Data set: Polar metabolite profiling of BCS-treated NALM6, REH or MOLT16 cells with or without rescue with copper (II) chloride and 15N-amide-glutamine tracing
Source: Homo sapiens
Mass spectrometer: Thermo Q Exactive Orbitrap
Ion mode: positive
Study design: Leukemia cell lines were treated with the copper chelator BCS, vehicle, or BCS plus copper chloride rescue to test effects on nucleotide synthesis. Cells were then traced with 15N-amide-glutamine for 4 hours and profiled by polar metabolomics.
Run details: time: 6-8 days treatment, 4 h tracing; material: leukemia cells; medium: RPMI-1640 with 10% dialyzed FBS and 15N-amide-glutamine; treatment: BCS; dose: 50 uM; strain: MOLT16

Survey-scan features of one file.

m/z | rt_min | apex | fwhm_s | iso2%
520.105 | 13.38 | 8.4e5 | 20 | 5
161.129 | 13.38 | 3.2e5 | 23 | -
542.087 | 13.40 | 1.5e5 | 17 | -
393.003 | 13.45 | 1.2e5 | 18 | -
366.065 | 13.48 | 7.9e5 | 20 | -
331.028 | 13.48 | 1.3e5 | 20 | -
525.084 | 13.48 | 9.0e4 | 25 | -
371.021 | 13.50 | 4.3e5 | 18 | -
370.037 | 13.50 | 7.9e4 | 17 | -
348.055 | 13.53 | 1.7e5 | 18 | -
621.149 | 13.66 | 9.7e4 | 26 | -
474.085 | 13.68 | 1.6e5 | 55 | -
234.982 | 13.71 | 2.4e5 | 15 | -
172.982 | 13.71 | 1.1e5 | 21 | -
256.964 | 13.73 | 7.0e4 | 17 | -
345.055 | 13.76 | 6.8e4 | 9 | -
347.071 | 13.84 | 4.8e5 | 15 | -
369.053 | 13.84 | 1.3e5 | 15 | -
709.931 | 13.84 | 1.2e5 | 52 | -
539.101 | 13.84 | 8.7e4 | 20 | -
360.032 | 13.89 | 9.7e4 | 15 | -
367.133 | 13.89 | 9.5e4 | 14 | -
621.441 | 13.91 | 7.2e4 | 31 | -
344.057 | 13.94 | 9.0e5 | 14 | -
322.076 | 13.94 | 8.7e5 | 12 | -
304.065 | 13.94 | 9.6e4 | 15 | -
246.181 | 13.96 | 6.5e5 | 20 | -
366.039 | 13.96 | 1.2e5 | 14 | -
136.100 | 14.01 | 1.1e5 | 20 | -
993.504 | 14.01 | 8.0e4 | 54 | -
443.094 | 14.01 | 7.9e4 | 15 | -
154.124 | 14.04 | 2.1e5 | 21 | -
129.103 | 14.04 | 1.8e5 | 26 | -
84.081 | 14.04 | 1.5e5 | 20 | -
90.095 | 14.04 | 1.2e5 | 21 | -
403.047 | 14.04 | 1.1e5 | 20 | -
169.095 | 14.06 | 1.3e5 | 21 | -
157.170 | 14.06 | 8.1e4 | 113 | -
203.103 | 14.09 | 2.6e5 | 53 | -
199.091 | 14.09 | 2.0e5 | 21 | -
191.077 | 14.09 | 1.8e5 | 21 | -
177.109 | 14.09 | 1.6e5 | 20 | -
348.055 | 14.09 | 1.0e5 | 17 | -
714.639 | 14.09 | 7.7e4 | 26 | -
184.181 | 14.17 | 1.0e5 | 456 | -
507.055 | 14.22 | 9.1e4 | 21 | -
70.065 | 14.37 | 1.8e5 | 6 | -
128.954 | 14.45 | 7.4e5 | 59 | -
440.942 | 14.45 | 1.4e5 | 15 | -
101.071 | 14.47 | 6.6e5 | 23 | -
366.065 | 14.47 | 2.6e5 | 18 | -
371.020 | 14.47 | 1.5e5 | 20 | -
349.039 | 14.47 | 7.7e4 | 17 | -
75.075 | 14.47 | 6.9e4 | 8 | -
175.109 | 14.50 | 2.9e5 | 17 | -
146.165 | 14.52 | 8.3e5 | 52 | -
710.074 | 14.52 | 1.3e5 | 23 | -
205.086 | 14.52 | 9.4e4 | 460 | -
175.106 | 14.55 | 1.5e5 | 18 | -
175.057 | 14.55 | 1.2e5 | 18 | -
309.226 | 14.55 | 1.1e5 | 506 | -
214.180 | 14.55 | 7.9e4 | 198 | -
621.315 | 14.55 | 7.4e4 | 23 | -
325.046 | 14.55 | 6.8e4 | 23 | -
175.111 | 14.57 | 7.3e5 | 17 | -
175.128 | 14.57 | 5.1e5 | 6 | -
175.131 | 14.57 | 2.4e5 | 17 | -
185.118 | 14.57 | 1.6e5 | 12 | -
235.056 | 14.57 | 1.2e5 | 20 | -
434.333 | 14.57 | 7.3e4 | 12 | -
238.115 | 14.60 | 1.6e5 | 24 | -
219.109 | 14.60 | 1.4e5 | 21 | -
709.787 | 14.60 | 1.3e5 | 20 | -
391.051 | 14.60 | 1.1e5 | 24 | -
73.063 | 14.60 | 8.4e4 | 6 | -
149.060 | 14.60 | 7.2e4 | 93 | -
130.098 | 14.62 | 9.3e5 | 26 | 6
101.071 | 14.62 | 6.8e5 | 9 | -
70.065 | 14.62 | 5.0e5 | 26 | -
179.091 | 14.62 | 2.0e5 | 18 | -
371.211 | 14.62 | 1.9e5 | 14 | -
229.091 | 14.62 | 1.5e5 | 24 | -
213.075 | 14.62 | 1.2e5 | 26 | -
349.229 | 14.62 | 1.0e5 | 14 | -
128.107 | 14.62 | 8.0e4 | 436 | -
87.079 | 14.62 | 7.7e4 | 21 | -
146.165 | 14.65 | 8.5e5 | 8 | -
184.130 | 14.65 | 3.3e5 | 26 | -
207.109 | 14.65 | 3.3e5 | 23 | -
116.071 | 14.65 | 3.0e5 | 29 | -
185.119 | 14.65 | 1.8e5 | 26 | -
150.027 | 14.65 | 1.3e5 | 263 | -
75.076 | 14.65 | 1.2e5 | 15 | -
393.193 | 14.65 | 1.1e5 | 12 | -
381.219 | 14.65 | 8.4e4 | 17 | -
428.035 | 14.65 | 8.1e4 | 17 | -
175.101 | 14.65 | 7.5e4 | 27 | -
184.124 | 14.67 | 9.1e5 | 26 | -
219.083 | 14.67 | 8.5e5 | 21 | -
175.112 | 14.67 | 7.2e5 | 26 | -
253.096 | 14.67 | 2.2e5 | 27 | -
167.104 | 14.67 | 2.1e5 | 24 | -
138.106 | 14.67 | 2.0e5 | 24 | -
157.109 | 14.67 | 1.7e5 | 23 | -
315.173 | 14.67 | 1.7e5 | 127 | -
710.217 | 14.67 | 1.2e5 | 11 | -
259.074 | 14.67 | 1.2e5 | 21 | -
393.289 | 14.67 | 1.0e5 | 463 | -
187.132 | 14.67 | 9.8e4 | 21 | -
241.064 | 14.67 | 9.6e4 | 23 | -
237.080 | 14.67 | 9.6e4 | 26 | -
180.075 | 14.67 | 7.8e4 | 20 | -
248.123 | 14.67 | 6.9e4 | 110 | -
175.113 | 14.70 | 4.9e5 | 14 | -
177.123 | 14.70 | 3.5e5 | 27 | -
185.136 | 14.70 | 1.4e5 | 21 | -
175.180 | 14.70 | 1.0e5 | 20 | -
228.232 | 14.70 | 8.9e4 | 498 | -
186.134 | 14.70 | 8.7e4 | 26 | -
143.155 | 14.72 | 7.3e4 | 429 | -
139.123 | 14.75 | 2.9e5 | 482 | -
124.041 | 14.75 | 8.2e4 | 157 | -
119.090 | 14.77 | 8.4e4 | 283 | -
128.954 | 14.85 | 7.6e5 | 11 | -
521.065 | 14.87 | 1.3e5 | 17 | -
175.113 | 14.92 | 2.2e5 | 11 | -
313.142 | 14.92 | 8.9e4 | 458 | -
128.954 | 14.95 | 9.2e5 | 17 | -
218.186 | 15.10 | 1.6e5 | 123 | -
142.948 | 15.10 | 6.8e4 | 313 | -
101.071 | 15.13 | 7.2e5 | 75 | -
102.055 | 15.39 | 4.7e5 | 211 | -
403.043 | 15.41 | 7.8e4 | 17 | -
246.000 | 15.52 | 7.0e4 | 172 | -
434.955 | 15.77 | 9.2e4 | 20 | -
456.938 | 15.80 | 2.5e5 | 20 | -
430.000 | 15.80 | 1.2e5 | 20 | -
129.066 | 15.93 | 7.1e4 | 102 | -
230.027 | 16.06 | 9.2e4 | 164 | -
400.886 | 16.16 | 1.4e5 | 247 | -
147.077 | 16.26 | 8.0e4 | 118 | -
391.959 | 16.31 | 8.3e4 | 210 | -
207.098 | 16.31 | 8.0e4 | 39 | -
798.994 | 16.39 | 6.9e4 | 29 | -
304.898 | 16.44 | 1.3e5 | 244 | -
396.914 | 16.44 | 1.2e5 | 235 | -
146.165 | 16.47 | 8.7e5 | 109 | -
278.902 | 16.52 | 9.2e4 | 236 | -
206.114 | 16.57 | 2.3e5 | 34 | -
236.124 | 16.60 | 4.0e5 | 34 | -
89.071 | 16.70 | 1.1e5 | 286 | -
180.045 | 17.01 | 8.0e4 | 413 | -
172.134 | 17.04 | 2.3e5 | 542 | -
90.091 | 17.06 | 8.1e4 | 445 | -
289.247 | 17.09 | 1.2e5 | 84 | -
230.175 | 17.11 | 7.6e4 | 444 | -
322.909 | 17.14 | 1.5e5 | 241 | -
162.088 | 17.14 | 7.4e4 | 51 | -
177.087 | 17.29 | 1.4e5 | 34 | -
256.983 | 17.40 | 1.0e5 | 193 | -
88.076 | 17.45 | 7.9e5 | 313 | -
164.103 | 17.50 | 7.6e5 | 57 | -
378.899 | 17.50 | 1.3e5 | 190 | 16
334.960 | 17.53 | 6.9e4 | 213 | -
274.993 | 17.58 | 1.2e5 | 193 | -
346.981 | 17.58 | 8.4e4 | 150 | -
97.991 | 17.60 | 8.9e4 | 354 | -
375.936 | 17.66 | 2.1e5 | 220 | -
139.018 | 17.66 | 1.5e5 | 256 | -
311.944 | 17.76 | 1.1e5 | 176 | -
122.006 | 17.76 | 9.6e4 | 230 | -
280.983 | 17.86 | 9.5e4 | 226 | -
124.041 | 17.91 | 6.8e4 | 60 | -
233.967 | 17.94 | 7.8e4 | 159 | -
351.936 | 17.99 | 2.5e5 | 172 | -
382.875 | 18.07 | 1.0e5 | 224 | -
165.080 | 18.07 | 7.2e4 | 29 | -
197.017 | 18.09 | 1.6e5 | 200 | -
244.932 | 18.09 | 1.2e5 | 245 | -
198.001 | 18.09 | 1.1e5 | 198 | -
135.077 | 18.17 | 1.2e5 | 31 | -
452.880 | 18.20 | 1.7e5 | 159 | -
440.942 | 18.20 | 1.4e5 | 40 | -
221.017 | 18.20 | 9.7e4 | 243 | -
462.925 | 18.22 | 7.1e4 | 29 | -
218.936 | 18.25 | 7.4e4 | 224 | -
418.892 | 18.43 | 8.5e4 | 116 | -
273.959 | 18.48 | 1.2e5 | 127 | -
120.972 | 18.48 | 9.3e4 | 125 | -
438.840 | 18.53 | 1.4e5 | 96 | -
161.050 | 18.53 | 1.2e5 | 159 | -
140.959 | 18.53 | 8.2e4 | 233 | -
374.902 | 18.56 | 4.2e5 | 142 | 11
119.040 | 18.56 | 1.0e5 | 121 | -
344.891 | 18.56 | 7.9e4 | 172 | -
297.959 | 18.59 | 2.2e5 | 169 | -
422.866 | 18.59 | 1.1e5 | 71 | -
143.040 | 18.64 | 3.3e5 | 250 | -
296.925 | 18.64 | 2.3e5 | 51 | -
266.914 | 18.64 | 1.1e5 | 46 | -
378.873 | 18.64 | 9.1e4 | 40 | -
144.928 | 18.66 | 5.8e5 | 76 | -
186.944 | 18.66 | 3.5e5 | 45 | 14
202.922 | 18.66 | 1.4e5 | 45 | -
164.930 | 18.66 | 9.6e4 | 76 | -
184.920 | 18.66 | 7.3e4 | 22 | -
162.929 | 18.66 | 7.2e4 | 115 | -
226.937 | 18.69 | 2.6e5 | 18 | -
250.891 | 18.69 | 1.8e5 | 18 | -
202.934 | 18.69 | 1.0e5 | 28 | -
400.856 | 18.69 | 8.2e4 | 17 | -
292.907 | 18.71 | 2.5e5 | 11 | 14
290.883 | 18.71 | 1.9e5 | 11 | -
218.949 | 18.71 | 1.5e5 | 20 | -
356.855 | 18.71 | 1.1e5 | 9 | -
362.897 | 18.71 | 1.0e5 | 20 | -
396.847 | 18.71 | 8.5e4 | 11 | -
308.885 | 18.71 | 8.3e4 | 12 | -
374.856 | 18.71 | 7.3e4 | 9 | -
462.820 | 18.71 | 6.9e4 | 11 | -
464.843 | 18.74 | 1.7e5 | 9 | -
676.768 | 18.74 | 6.9e4 | 12 | -
939.747 | 18.81 | 8.8e4 | 7 | -
147.169 | 18.84 | 1.0e5 | 34 | -
762.757 | 18.86 | 1.1e5 | 6 | -
206.943 | 18.86 | 9.9e4 | 9 | -
112.112 | 18.86 | 9.7e4 | 9 | -
72.081 | 18.89 | 1.1e5 | 10 | -
217.104 | 18.89 | 1.0e5 | 9 | -
74.096 | 18.91 | 8.8e5 | 47 | -
128.914 | 18.91 | 2.7e5 | 7 | -
273.167 | 18.91 | 1.0e5 | 9 | -
84.963 | 18.94 | 4.2e5 | 7 | -
70.315 | 18.94 | 9.3e4 | 6 | -
73.196 | 18.94 | 8.6e4 | 6 | -
484.895 | 18.96 | 2.3e5 | 13 | -
115.123 | 18.96 | 1.2e5 | 340 | -
82.089 | 18.96 | 8.3e4 | 10 | -
79.646 | 18.99 | 1.9e5 | 26 | -
70.753 | 18.99 | 1.6e5 | 25 | -
128.992 | 19.01 | 6.1e5 | 32 | -
813.770 | 19.01 | 5.4e5 | 20 | -
168.954 | 19.01 | 4.1e5 | 26 | -
106.972 | 19.01 | 3.2e5 | 22 | -
593.330 | 19.01 | 2.2e5 | 12 | -
976.662 | 19.01 | 2.0e5 | 10 | -
234.076 | 19.01 | 1.8e5 | 7 | -
561.827 | 19.03 | 9.1e5 | 26 | -
128.946 | 19.03 | 8.5e5 | 29 | -
687.796 | 19.03 | 7.5e5 | 19 | -
979.762 | 19.03 | 7.2e5 | 17 | -
340.863 | 19.03 | 5.1e5 | 20 | -
644.337 | 19.03 | 3.9e5 | 22 | -
413.265 | 19.03 | 3.8e5 | 38 | -
193.131 | 19.03 | 2.4e5 | 26 | -
88.978 | 19.03 | 1.8e5 | 10 | -
438.831 | 19.03 | 1.7e5 | 12 | -
73.196 | 19.03 | 1.6e5 | 9 | -
398.871 | 19.03 | 1.6e5 | 13 | -
442.900 | 19.06 | 5.9e5 | 25 | -
426.867 | 19.06 | 4.6e5 | 20 | -
332.868 | 19.06 | 3.4e5 | 29 | -
540.349 | 19.06 | 3.3e5 | 13 | -
70.315 | 19.06 | 3.3e5 | 10 | -
747.828 | 19.06 | 3.0e5 | 13 | -
111.092 | 19.06 | 2.8e5 | 535 | -
765.735 | 19.06 | 2.8e5 | 7 | -
163.112 | 19.06 | 1.9e5 | 501 | -
86.974 | 19.06 | 1.5e5 | 14 | -
274.925 | 19.08 | 9.5e5 | 26 | -
550.839 | 19.08 | 8.0e5 | 22 | -
959.752 | 19.08 | 7.8e5 | 17 | -
497.855 | 19.08 | 7.8e5 | 23 | -
128.944 | 19.08 | 7.2e5 | 17 | -
739.811 | 19.08 | 6.8e5 | 19 | -
637.793 | 19.08 | 5.6e5 | 19 | -
572.803 | 19.08 | 5.3e5 | 25 | -
398.883 | 19.08 | 5.2e5 | 26 | -
770.306 | 19.08 | 5.1e5 | 17 | -
663.845 | 19.08 | 4.4e5 | 12 | -
320.903 | 19.08 | 4.1e5 | 28 | -
234.901 | 19.08 | 4.1e5 | 32 | -
666.320 | 19.08 | 3.8e5 | 10 | -
169.980 | 19.08 | 3.6e5 | 32 | -
104.008 | 19.08 | 3.5e5 | 32 | -
812.301 | 19.08 | 3.5e5 | 22 | -
72.758 | 19.08 | 3.5e5 | 16 | -
633.345 | 19.08 | 3.3e5 | 12 | -
762.759 | 19.08 | 2.8e5 | 12 | -
941.715 | 19.08 | 2.6e5 | 9 | -
918.266 | 19.08 | 2.4e5 | 10 | -
209.973 | 19.08 | 2.4e5 | 25 | -
717.328 | 19.08 | 2.4e5 | 13 | -
834.284 | 19.08 | 2.3e5 | 19 | -
91.421 | 19.08 | 2.0e5 | 25 | -
82.089 | 19.08 | 1.9e5 | 9 | -
80.085 | 19.08 | 1.9e5 | 23 | -
100.752 | 19.08 | 1.7e5 | 13 | -
77.641 | 19.08 | 1.6e5 | 20 | -
107.641 | 19.08 | 1.5e5 | 14 | -
791.788 | 19.11 | 9.3e5 | 19 | -
937.775 | 19.11 | 8.3e5 | 22 | -
866.752 | 19.11 | 8.2e5 | 17 | -
656.800 | 19.11 | 7.5e5 | 20 | -
625.784 | 19.11 | 7.2e5 | 16 | -
926.783 | 19.11 | 6.0e5 | 19 | -
802.779 | 19.11 | 5.7e5 | 25 | -
84.964 | 19.11 | 5.6e5 | 12 | -
413.859 | 19.11 | 5.4e5 | 20 | -
404.885 | 19.11 | 5.4e5 | 22 | -
771.778 | 19.11 | 5.1e5 | 23 | -
972.716 | 19.11 | 4.3e5 | 22 | -
393.862 | 19.11 | 4.3e5 | 22 | -
297.920 | 19.11 | 4.2e5 | 32 | -
447.346 | 19.11 | 3.7e5 | 10 | -
697.317 | 19.11 | 3.6e5 | 22 | -
835.755 | 19.11 | 3.3e5 | 12 | -
675.334 | 19.11 | 3.0e5 | 13 | -
960.254 | 19.11 | 2.7e5 | 14 | -
75.200 | 19.11 | 2.6e5 | 22 | -
793.761 | 19.11 | 2.3e5 | 30 | -
88.978 | 19.11 | 2.3e5 | 16 | -
624.327 | 19.11 | 2.0e5 | 9 | -
128.923 | 19.11 | 1.9e5 | 17 | -
75.200 | 19.11 | 1.7e5 | 22 | -
356.854 | 19.11 | 1.7e5 | 17 | -
605.792 | 19.13 | 9.5e5 | 20 | -
875.770 | 19.13 | 7.5e5 | 22 | -
645.808 | 19.13 | 7.5e5 | 20 | -
466.886 | 19.13 | 4.9e5 | 20 | -
686.326 | 19.13 | 4.6e5 | 17 | -
678.778 | 19.13 | 3.9e5 | 6 | -
77.643 | 19.13 | 2.8e5 | 10 | -
73.196 | 19.13 | 2.7e5 | 10 | -
520.340 | 19.13 | 2.4e5 | 16 | -
105.042 | 19.13 | 2.1e5 | 29 | -
294.872 | 19.13 | 1.9e5 | 9 | -
917.765 | 19.15 | 8.4e5 | 22 | -
633.847 | 19.15 | 8.4e5 | 22 | -
559.854 | 19.15 | 7.5e5 | 17 | -
487.868 | 19.15 | 7.2e5 | 23 | -
593.831 | 19.15 | 7.1e5 | 20 | -
590.855 | 19.15 | 6.8e5 | 23 | -
946.787 | 19.15 | 6.4e5 | 25 | -
862.805 | 19.15 | 5.7e5 | 26 | -
549.870 | 19.15 | 5.3e5 | 20 | -
477.845 | 19.15 | 5.3e5 | 22 | -
801.309 | 19.15 | 3.2e5 | 23 | -
70.315 | 19.15 | 3.1e5 | 13 | -
812.800 | 19.15 | 3.0e5 | 19 | -
79.647 | 19.15 | 2.9e5 | 19 | -
638.794 | 19.15 | 2.8e5 | 25 | -
907.272 | 19.15 | 2.7e5 | 14 | -
929.758 | 19.15 | 2.7e5 | 28 | -
298.921 | 19.15 | 2.7e5 | 30 | -
98.310 | 19.15 | 2.0e5 | 17 | -
950.733 | 19.18 | 9.6e5 | 23 | -
833.782 | 19.18 | 8.5e5 | 20 | -
729.789 | 19.18 | 8.4e5 | 16 | -
886.760 | 19.18 | 7.1e5 | 9 | -
910.718 | 19.18 | 5.9e5 | 23 | -
292.875 | 19.18 | 5.7e5 | 32 | -
655.329 | 19.18 | 5.6e5 | 16 | -
870.697 | 19.18 | 5.5e5 | 19 | -
583.809 | 19.18 | 5.4e5 | 26 | -
739.310 | 19.18 | 5.0e5 | 12 | -
939.748 | 19.18 | 4.7e5 | 16 | -
709.779 | 19.18 | 3.0e5 | 25 | -
311.218 | 19.18 | 2.5e5 | 28 | -
95.217 | 19.18 | 1.6e5 | 9 | -
448.849 | 19.20 | 9.5e5 | 26 | -
718.798 | 19.20 | 9.4e5 | 23 | -
528.856 | 19.20 | 7.0e5 | 16 | -
340.859 | 19.20 | 6.8e5 | 26 | -
466.855 | 19.20 | 5.7e5 | 20 | -
128.970 | 19.20 | 4.9e5 | 26 | -
84.964 | 19.20 | 4.8e5 | 13 | -
168.939 | 19.20 | 4.4e5 | 14 | -
82.026 | 19.20 | 4.3e5 | 28 | -
751.767 | 19.20 | 3.9e5 | 17 | -
845.771 | 19.20 | 3.1e5 | 19 | -
70.754 | 19.20 | 2.7e5 | 19 | -
976.662 | 19.20 | 2.6e5 | 9 | -
85.219 | 19.20 | 2.0e5 | 28 | -
667.791 | 19.23 | 7.4e5 | 19 | -
848.713 | 19.23 | 7.2e5 | 22 | -
954.679 | 19.23 | 6.8e5 | 25 | -
932.701 | 19.23 | 5.7e5 | 22 | -
855.759 | 19.23 | 4.7e5 | 19 | -
897.753 | 19.23 | 4.7e5 | 23 | -
582.338 | 19.23 | 3.9e5 | 22 | -
781.298 | 19.23 | 3.4e5 | 25 | -
526.832 | 19.23 | 3.3e5 | 26 | -
865.279 | 19.23 | 3.1e5 | 22 | -
316.919 | 19.23 | 2.9e5 | 29 | -
72.758 | 19.23 | 2.8e5 | 9 | -
317.915 | 19.23 | 2.4e5 | 25 | -
226.905 | 19.23 | 1.9e5 | 33 | -
425.286 | 19.23 | 1.9e5 | 22 | -
163.133 | 19.23 | 1.6e5 | 48 | -
